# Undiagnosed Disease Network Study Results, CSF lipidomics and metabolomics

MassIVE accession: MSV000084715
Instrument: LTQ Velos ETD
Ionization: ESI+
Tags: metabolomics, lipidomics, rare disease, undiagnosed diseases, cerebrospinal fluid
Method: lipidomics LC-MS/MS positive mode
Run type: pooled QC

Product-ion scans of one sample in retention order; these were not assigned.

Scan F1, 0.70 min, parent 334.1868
69.0525 <5%> 99.0504 <15%> 101.1342 <38%> 109.1312 <23%> 111.1048 <13%> 113.1400 <30%> 115.1354 <31%> 123.1382 <8%> 127.1311 <6%> 131.1178 <8%> 137.1333 <6%> 141.0443 <13%> 149.0854 <21%> 157.0656 <20%> 165.1082 <5%> 167.0706 <16%> 169.0647 <40%> 171.1068 <41%> 187.1107 <9%> 204.1784 <14%> 241.2191 <11%> 243.2155 <8%> 246.9747 <6%> 249.0606 <10%> 257.1968 <13%> 262.1015 <6%> 267.2006 <7%> 271.1446 <6%> 274.2142 <13%> 276.0862 <9%> 289.0867 <16%> 298.2716 <10%> 299.1697 <26%> 307.1005 <5%> 316.3363 <36%> 317.1368 <100%>

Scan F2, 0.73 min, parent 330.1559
169.1550 <7%> 186.0954 <22%> 195.1829 <6%> 197.1561 <6%> 207.0820 <14%> 237.1685 <7%> 245.0166 <6%> 253.1665 <8%> 270.0911 <9%> 271.0429 <7%> 272.1857 <7%> 277.1376 <5%> 295.0234 <17%> 312.0430 <42%> 313.1261 <100%>

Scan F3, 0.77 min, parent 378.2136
99.1115 <34%> 101.0437 <14%> 109.0922 <9%> 113.0568 <26%> 115.1478 <24%> 131.1290 <9%> 141.1425 <12%> 155.0590 <11%> 157.0415 <31%> 167.1143 <8%> 179.1598 <6%> 191.2281 <15%> 215.0422 <6%> 227.2180 <9%> 243.3001 <7%> 264.1779 <7%> 275.1799 <7%> 276.1078 <9%> 285.1361 <13%> 290.1060 <6%> 293.1389 <9%> 296.1364 <7%> 315.1788 <13%> 318.2270 <19%> 319.1499 <10%> 320.0332 <22%> 321.1554 <16%> 329.2647 <9%> 332.1427 <8%> 337.4088 <10%> 342.8830 <40%> 351.0571 <7%> 354.8584 <10%> 360.0761 <68%> 361.1643 <100%> 362.0901 <6%>

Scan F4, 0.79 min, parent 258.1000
197.9417 <9%> 213.1081 <13%> 214.0448 <6%> 216.9642 <5%> 223.1697 <7%> 240.0759 <21%> 241.1243 <100%>

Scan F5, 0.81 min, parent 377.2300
123.0806 <99%> 142.8757 <84%> 181.2214 <78%> 204.8549 <81%> 261.0429 <100%> 310.1816 <68%> 331.2991 <74%> 337.2993 <74%> 360.1167 <82%>

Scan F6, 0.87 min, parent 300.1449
215.0086 <1%> 241.1619 <2%> 265.1800 <2%> 282.0791 <10%> 283.1375 <33%> 300.1430 <100%>

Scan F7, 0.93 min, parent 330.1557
138.0357 <4%> 145.1368 <6%> 169.0500 <12%> 186.1186 <13%> 207.1798 <12%> 225.1265 <8%> 253.1552 <12%> 255.1549 <5%> 256.1436 <6%> 267.1444 <8%> 270.2042 <7%> 271.0621 <8%> 272.1960 <8%> 285.1097 <8%> 294.0872 <7%> 295.2850 <17%> 311.3578 <4%> 312.3083 <21%> 313.1347 <100%>

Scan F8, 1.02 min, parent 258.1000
199.8409 <11%> 212.1341 <7%> 213.2141 <5%> 214.0361 <5%> 223.0890 <16%> 230.1065 <7%> 240.0848 <23%> 241.1086 <100%>

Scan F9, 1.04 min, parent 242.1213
82.1108 <7%> 88.0853 <7%> 111.0930 <7%> 133.1015 <4%> 135.1293 <5%> 140.1078 <10%> 156.1246 <5%> 164.1484 <8%> 167.0712 <5%> 168.1519 <6%> 169.2214 <6%> 182.2258 <27%> 183.0404 <18%> 196.1617 <10%> 197.9500 <20%> 206.1589 <14%> 214.0935 <8%> 224.2469 <100%> 225.1293 <41%>

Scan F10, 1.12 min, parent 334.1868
95.1286 <6%> 97.0700 <30%> 99.1102 <20%> 101.0519 <34%> 109.1385 <18%> 111.0789 <18%> 113.0005 <27%> 114.9879 <31%> 121.1436 <5%> 123.1664 <16%> 125.0670 <7%> 131.0544 <11%> 137.1564 <7%> 139.1726 <11%> 141.0430 <14%> 145.0147 <5%> 149.0363 <32%> 152.9232 <8%> 155.0722 <14%> 157.0620 <15%> 169.0996 <29%> 171.1800 <42%> 173.0763 <6%> 187.1223 <5%> 195.0324 <4%> 204.1860 <5%> 243.1371 <4%> 257.0408 <14%> 271.0681 <6%> 276.0303 <6%> 289.0558 <13%> 290.9629 <7%> 299.0265 <32%> 315.3122 <6%> 316.2693 <16%> 317.1517 <100%>

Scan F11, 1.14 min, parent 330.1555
145.1295 <8%> 169.0986 <10%> 186.0887 <10%> 207.0473 <6%> 253.0865 <14%> 267.2729 <5%> 270.2622 <8%> 284.2057 <5%> 285.1326 <10%> 286.1035 <4%> 287.1107 <4%> 295.0767 <8%> 312.0321 <33%> 313.0845 <100%>

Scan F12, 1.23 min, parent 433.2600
99.0773 <10%> 127.1504 <17%> 137.1134 <7%> 149.0978 <10%> 163.1524 <7%> 197.1750 <9%> 210.9821 <15%> 275.2203 <13%> 285.1237 <8%> 289.1103 <7%> 299.2752 <6%> 301.3131 <8%> 313.3070 <11%> 318.9482 <11%> 320.8681 <50%> 322.9650 <42%> 329.3284 <7%> 335.3224 <17%> 339.1717 <6%> 345.1213 <19%> 348.0866 <9%> 359.1154 <10%> 362.0097 <6%> 370.9176 <7%> 371.7943 <6%> 373.0537 <39%> 374.0763 <11%> 375.2547 <25%> 389.1693 <25%> 390.1739 <6%> 390.9343 <7%> 397.1931 <22%> 398.2331 <13%> 405.3685 <6%> 415.2076 <73%> 416.3323 <100%>

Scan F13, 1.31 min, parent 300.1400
179.1481 <5%> 214.9926 <4%> 223.2393 <10%> 241.0859 <5%> 241.9759 <6%> 254.1340 <10%> 255.0654 <7%> 256.2120 <4%> 258.8965 <4%> 264.0193 <12%> 268.0715 <6%> 281.2769 <8%> 282.0868 <46%> 283.1496 <100%>

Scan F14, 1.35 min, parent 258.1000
198.2430 <10%> 211.1461 <5%> 222.9520 <7%> 240.0351 <32%> 241.0829 <100%>

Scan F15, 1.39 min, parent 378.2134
95.1176 <7%> 97.1077 <23%> 99.0755 <24%> 101.1189 <9%> 110.9027 <19%> 113.0785 <18%> 115.0696 <12%> 123.1230 <18%> 124.8629 <11%> 141.0645 <12%> 142.1367 <12%> 157.0996 <18%> 209.1619 <6%> 216.9734 <6%> 248.2112 <19%> 265.1444 <7%> 277.2404 <7%> 292.9623 <8%> 301.1575 <9%> 314.9465 <12%> 318.1230 <34%> 319.1661 <8%> 320.3073 <9%> 321.1196 <6%> 327.1581 <8%> 334.1012 <14%> 337.1436 <13%> 341.2957 <6%> 342.2964 <12%> 343.1232 <16%> 348.1560 <8%> 352.3323 <6%> 355.1656 <14%> 357.0177 <7%> 360.1552 <64%> 361.1721 <100%>

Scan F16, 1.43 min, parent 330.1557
169.0264 <8%> 186.0854 <12%> 195.1875 <5%> 207.1385 <12%> 239.1215 <4%> 242.1822 <5%> 244.9024 <5%> 253.1654 <14%> 256.1580 <6%> 259.1488 <5%> 267.2238 <8%> 270.3032 <9%> 271.0840 <5%> 272.1448 <11%> 284.0742 <4%> 295.0999 <12%> 303.1177 <5%> 312.1437 <39%> 313.2165 <100%>

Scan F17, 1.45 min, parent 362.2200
99.1078 <14%> 101.0381 <7%> 111.1262 <6%> 113.1037 <7%> 115.1094 <8%> 123.1304 <4%> 139.0993 <5%> 157.0706 <14%> 275.1329 <4%> 285.2712 <4%> 291.0997 <5%> 295.2455 <4%> 299.1516 <8%> 302.2340 <7%> 302.9995 <9%> 317.3105 <7%> 318.0687 <5%> 326.2755 <9%> 327.1726 <14%> 343.4108 <5%> 344.2950 <25%> 345.1356 <100%>

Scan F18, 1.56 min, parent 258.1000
168.1192 <10%> 198.1175 <9%> 199.9439 <9%> 201.1814 <4%> 212.1322 <7%> 213.1100 <5%> 223.1399 <14%> 231.1658 <4%> 240.2573 <24%> 241.2231 <100%>

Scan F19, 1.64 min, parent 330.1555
169.1664 <6%> 186.0399 <6%> 197.0469 <4%> 207.2202 <11%> 225.1860 <4%> 245.0679 <6%> 253.0951 <12%> 254.0570 <5%> 267.1830 <9%> 270.2357 <10%> 271.0240 <7%> 272.2150 <12%> 284.2153 <5%> 286.1805 <5%> 287.1750 <4%> 288.2421 <8%> 295.1282 <20%> 311.3537 <5%> 312.3840 <25%> 313.1390 <100%>

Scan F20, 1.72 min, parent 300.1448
242.0815 <6%> 254.2175 <6%> 257.1704 <4%> 282.0838 <36%> 283.1768 <100%>

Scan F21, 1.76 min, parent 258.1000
198.2182 <6%> 198.9912 <5%> 213.2514 <7%> 223.1859 <16%> 230.2130 <5%> 240.1525 <26%> 241.1714 <100%>

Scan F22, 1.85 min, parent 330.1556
157.1518 <4%> 169.1676 <5%> 183.1016 <5%> 186.1328 <19%> 207.2008 <15%> 229.1393 <4%> 252.8246 <8%> 267.2107 <6%> 270.1749 <13%> 272.1861 <7%> 284.3497 <5%> 285.2742 <9%> 294.1667 <7%> 295.2391 <8%> 312.0909 <22%> 313.1442 <100%> 322.0623 <4%>

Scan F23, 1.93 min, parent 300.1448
112.1301 <5%> 123.1413 <4%> 254.2741 <9%> 257.1272 <6%> 265.1815 <8%> 266.0382 <5%> 282.0831 <45%> 283.1909 <100%>

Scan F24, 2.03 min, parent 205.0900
107.1241 <5%> 109.0248 <11%> 111.0661 <6%> 119.1623 <6%> 132.9152 <4%> 145.0129 <7%> 147.1021 <13%> 149.1639 <76%> 159.1089 <12%> 161.1799 <16%> 163.2037 <9%> 177.0201 <37%> 187.1408 <100%>

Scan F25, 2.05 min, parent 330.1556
169.1570 <5%> 186.0529 <10%> 207.1439 <5%> 253.0834 <10%> 270.2059 <11%> 271.2597 <4%> 288.9611 <4%> 295.2657 <9%> 312.0252 <30%> 313.1232 <73%> 321.2842 <100%>

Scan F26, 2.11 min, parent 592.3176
235.0899 <5%> 279.1284 <4%> 323.1549 <6%> 367.1771 <4%> 529.2894 <16%> 574.2364 <4%> 575.3139 <100%> 583.0929 <17%>

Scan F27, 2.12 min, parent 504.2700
441.1690 <12%> 487.1761 <100%> 495.3179 <27%>

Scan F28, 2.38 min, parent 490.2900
455.2652 <13%> 472.4437 <5%> 473.2808 <83%> 481.1109 <100%> 481.9114 <22%>

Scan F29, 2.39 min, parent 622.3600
587.3174 <22%> 605.3524 <100%> 613.5526 <65%>

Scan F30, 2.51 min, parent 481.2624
221.1150 <6%> 436.8434 <5%> 458.9520 <8%> 459.8638 <18%> 472.4747 <100%> 473.3780 <9%> 475.1026 <35%>

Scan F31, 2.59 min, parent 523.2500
133.0859 <22%> 167.7968 <12%> 177.1122 <10%> 186.9960 <69%> 273.1216 <100%> 304.7855 <10%> 356.2727 <9%> 372.8694 <10%> 500.9510 <10%>

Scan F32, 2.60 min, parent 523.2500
268.9978 <20%> 273.1354 <100%> 506.2281 <10%> 512.1360 <7%> 514.1718 <5%> 517.5225 <7%>

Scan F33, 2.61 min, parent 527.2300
273.1089 <100%> 277.0991 <10%>

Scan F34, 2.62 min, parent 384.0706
123.9695 <6%> 283.1283 <33%> 305.1050 <100%> 367.2788 <11%>

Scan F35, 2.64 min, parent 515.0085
104.9924 <33%> 186.9958 <100%> 268.9992 <46%>

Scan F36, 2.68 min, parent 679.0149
104.9922 <11%> 186.9957 <49%> 268.9990 <100%>

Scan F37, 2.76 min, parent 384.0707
123.9352 <6%> 283.1704 <33%> 305.0695 <100%> 367.2921 <6%>

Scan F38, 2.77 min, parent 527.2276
128.9539 <7%> 131.1568 <4%> 186.9944 <5%> 201.1459 <5%> 265.1241 <4%> 273.1218 <100%> 277.0960 <33%> 465.1041 <5%> 469.4706 <4%> 515.3513 <4%>

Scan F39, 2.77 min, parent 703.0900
128.9538 <6%> 292.9606 <13%> 350.9828 <100%> 383.0090 <19%>

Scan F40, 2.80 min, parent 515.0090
104.9923 <32%> 186.9958 <100%> 268.9991 <46%>
